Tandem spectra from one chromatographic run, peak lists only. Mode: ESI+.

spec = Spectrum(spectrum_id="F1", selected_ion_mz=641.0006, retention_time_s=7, mz_values=[297.9463,424.8713,457.9998,489.9443,539.9757,582.0020,598.1127,602.0193,622.0339], intensity_values=[34.0,33.2,37.0,33.6,44.7,49.8,45.1,100.0,51.5])

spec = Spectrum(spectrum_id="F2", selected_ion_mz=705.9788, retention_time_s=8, mz_values=[274.9292,307.1205,330.9298,356.8936,439.0803,444.8087,475.9983,575.9622,601.9651,602.0184,602.1033,644.0056,645.0166,659.9730,677.9693,685.9706,705.9797], intensity_values=[4.6,3.6,3.5,3.6,5.1,4.5,3.6,3.7,3.9,12.0,4.5,100.0,20.2,3.6,4.5,4.2,15.4])

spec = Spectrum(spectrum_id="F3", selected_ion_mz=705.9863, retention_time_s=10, mz_values=[84.0775,86.0971,144.9833,412.9463,434.8329,494.7916,511.0775,602.0190,622.0246,637.9626,644.0092,645.0150,705.9790], intensity_values=[6.6,5.7,4.3,4.2,4.0,3.9,4.6,19.9,7.7,3.9,100.0,20.9,35.5])

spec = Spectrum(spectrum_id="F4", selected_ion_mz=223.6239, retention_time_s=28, mz_values=[84.0775,85.0791,89.0403,104.0524,106.0467,110.0692,111.0897,112.0718,116.0658,125.0725,127.0846,128.0890,129.1004,130.0651,130.0862,130.1043,132.0726,139.0835,148.0741,157.0703,157.0925,158.0719,159.0600,165.1000,167.1147,178.1336,195.1089,209.1281], intensity_values=[61.3,6.5,3.8,5.6,3.3,17.5,7.2,6.2,15.1,3.7,7.2,3.8,100.0,10.7,9.0,13.2,3.5,5.3,3.6,4.1,3.7,5.6,4.3,4.7,6.7,4.2,3.7,8.1])

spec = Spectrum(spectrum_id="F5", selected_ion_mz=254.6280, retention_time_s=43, mz_values=[84.0428,86.0910,93.0400,97.0679,109.0602,110.0692,111.0697,120.0775,122.0919,125.1037,143.1167,146.0607,156.0782,166.0566,167.1189,168.1118,174.0255,178.1308,180.1172,181.1070,182.1102,183.1487,194.1288,195.1111,196.1147,209.0992,227.1139,251.1557], intensity_values=[9.4,5.7,3.5,2.5,3.0,100.0,10.0,3.3,2.9,2.4,10.0,2.7,3.5,3.3,9.6,4.0,2.4,5.9,2.5,4.1,3.2,2.5,3.9,21.6,7.4,6.3,10.4,2.8])

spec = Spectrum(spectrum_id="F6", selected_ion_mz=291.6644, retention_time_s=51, mz_values=[84.0415,84.0785,110.0680,111.0917,115.0492,116.0679,120.0805,129.0634,129.0997,130.1030,138.1276,139.0840,167.0802,169.1300,181.1312,182.0453,195.0743,195.1092,198.0843,202.0878,215.1374,216.1383,222.1242,226.1544,239.1504,240.1336,241.1343,254.1475], intensity_values=[14.1,16.8,4.4,3.9,3.9,3.7,4.0,11.5,100.0,7.0,4.2,9.4,8.5,6.0,5.4,3.6,6.9,7.4,5.1,3.8,43.2,8.3,12.6,3.8,5.7,57.3,10.3,10.3])

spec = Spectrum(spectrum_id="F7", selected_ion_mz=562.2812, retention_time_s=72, mz_values=[86.0940,169.0950,186.1216,197.0891,197.1258,199.0700,201.1194,214.1161,215.1008,215.1357,216.0971,217.0790,219.1314,226.0802,243.1320,244.0894,245.0738,246.0767,298.1369,312.1557,316.1482,326.1343,330.1644,343.1580,344.1446,358.1577,411.2179,429.2278], intensity_values=[11.5,13.8,12.7,22.4,17.1,11.5,17.6,74.0,53.2,28.9,17.8,34.9,36.9,14.2,12.8,41.1,100.0,13.0,12.3,14.6,31.6,24.1,10.5,58.2,43.9,30.4,12.6,16.9])

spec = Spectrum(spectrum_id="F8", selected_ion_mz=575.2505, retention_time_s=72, mz_values=[129.0640,133.0578,171.0732,182.0423,197.1270,198.0860,199.0675,199.1044,215.1390,216.0963,225.1201,226.0789,226.1182,227.1000,241.0808,243.1312,244.0890,245.0928,258.1091,310.1006,328.1129,331.1597,345.1423,356.1089,373.1328,374.1299,428.2143,486.2310], intensity_values=[11.7,49.0,9.1,5.5,15.6,10.6,8.0,7.3,15.6,22.7,8.5,8.5,4.8,10.8,12.7,6.2,100.0,12.3,6.7,5.8,12.1,4.8,5.3,11.2,39.1,8.9,5.0,6.0])

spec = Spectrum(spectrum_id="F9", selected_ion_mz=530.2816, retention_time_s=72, mz_values=[129.0916,129.1100,133.0513,147.0625,147.0921,157.0977,171.0957,171.1299,185.0517,202.0635,202.0840,214.1354,225.1440,226.0606,226.0980,227.0579,227.0860,244.0774,244.1082,244.1529,245.1128,261.1419,270.1685,271.1681,384.1920,385.1560,385.2519,530.2739], intensity_values=[21.3,22.8,39.4,30.9,35.6,46.8,45.8,79.5,42.0,40.0,30.4,24.6,23.3,31.2,54.4,66.0,62.1,92.6,91.9,31.6,27.0,100.0,26.6,34.6,26.7,35.2,22.4,30.5])

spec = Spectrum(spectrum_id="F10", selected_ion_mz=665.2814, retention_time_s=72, mz_values=[102.0525,171.0754,173.1246,189.0887,199.0735,201.1133,217.0763,218.0785,233.1396,312.1583,328.0981,328.1223,346.1192,347.1347,397.1248,414.1751,415.1304,416.1406,433.1480,434.1353,434.1669,500.2189,518.2428,528.2120,529.2413,546.2448,622.0060,622.0496], intensity_values=[5.6,8.0,19.9,43.5,17.3,13.0,100.0,8.1,6.5,11.4,10.9,10.4,31.7,5.8,6.3,5.7,65.5,12.7,36.4,6.5,6.4,7.4,14.2,26.1,6.9,8.7,19.4,17.2])

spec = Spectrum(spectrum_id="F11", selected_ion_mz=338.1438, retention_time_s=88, mz_values=[84.0425,102.0533,110.0695,116.0670,130.0477,139.0493,142.0826,148.0588,154.0474,155.0786,157.0947,170.0423,173.0903,181.0588,182.0425,182.0614,185.0909,187.1066,199.0690,200.0743,217.0803,218.0817,227.0647,228.0691,245.0761,246.0775,280.1266,298.1379], intensity_values=[32.8,46.9,6.8,5.8,39.8,6.2,6.6,25.2,9.4,15.6,13.2,7.8,10.6,69.8,10.6,10.2,5.9,13.3,100.0,9.0,74.2,8.6,63.0,8.5,83.9,10.3,7.1,7.4])

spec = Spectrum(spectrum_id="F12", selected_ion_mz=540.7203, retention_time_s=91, mz_values=[102.0532,130.0472,133.0598,145.0586,147.0753,156.0992,171.0739,181.0593,185.0549,189.0841,199.0670,201.1214,202.1253,217.0791,227.0638,228.0978,229.1183,231.0911,244.0887,245.0753,256.0905,262.1015,282.1056,286.1011,286.1369,300.1160,310.1033,373.1731], intensity_values=[9.0,19.1,4.8,4.8,14.2,9.6,6.0,4.3,16.5,5.6,11.4,100.0,9.5,9.8,7.3,3.8,16.1,4.2,4.7,15.4,10.3,18.1,4.0,3.9,6.2,4.8,3.7,3.9])

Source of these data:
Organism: Staphylococcus aureus
Acquired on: impact
Study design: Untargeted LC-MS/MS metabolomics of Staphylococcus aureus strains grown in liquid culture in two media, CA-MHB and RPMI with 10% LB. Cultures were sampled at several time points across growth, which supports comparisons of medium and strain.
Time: 2.0 h
Strain: LAC
Medium: CA-MHB
Method: positive polarity, MS2
Project: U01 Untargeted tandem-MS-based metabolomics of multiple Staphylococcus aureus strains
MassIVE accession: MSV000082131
